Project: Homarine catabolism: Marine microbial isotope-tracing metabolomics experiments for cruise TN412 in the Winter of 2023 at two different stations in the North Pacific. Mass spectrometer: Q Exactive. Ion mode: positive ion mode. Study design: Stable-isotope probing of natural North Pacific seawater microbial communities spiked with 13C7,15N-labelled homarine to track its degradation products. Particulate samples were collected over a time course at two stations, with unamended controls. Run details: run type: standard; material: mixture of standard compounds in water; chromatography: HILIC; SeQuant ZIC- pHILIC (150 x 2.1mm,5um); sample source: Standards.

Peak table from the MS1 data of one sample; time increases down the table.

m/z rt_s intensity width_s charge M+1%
94.546 1491 7.3e4 14 - -
112.051 1491 6.9e4 45 - -
245.095 1491 6.6e4 48 - -
215.164 1491 4.3e4 83 - -
106.050 1491 2.6e4 12 - -
236.072 1492 1.1e5 17 - -
252.931 1492 3.0e4 13 - -
328.904 1492 2.8e4 12 - -
114.075 1492 2.7e4 24 - -
88.024 1493 6.1e4 8 - -
107.071 1493 3.9e4 51 - -
113.060 1493 2.8e4 78 - -
73.065 1494 3.0e4 13 - -
122.071 1495 1.7e5 53 - -
86.084 1495 1.3e5 17 - -
111.056 1495 1.1e5 92 - -
75.064 1495 7.2e4 16 - -
151.098 1495 6.0e4 11 - -
92.035 1495 4.9e4 16 - -
221.023 1495 2.6e4 17 - -
177.055 1495 2.5e4 10 - -
104.071 1496 2.2e5 6 - -
97.076 1496 1.9e5 53 - -
142.061 1496 7.0e4 60 - -
101.035 1496 6.4e4 67 - -
136.087 1496 5.3e4 8 - -
88.024 1496 4.5e4 4 - -
239.964 1496 3.9e4 20 - -
89.035 1496 3.1e4 70 - -
162.929 1497 1.8e5 12 - -
99.532 1497 9.9e4 17 - -
88.113 1497 4.0e4 63 - -
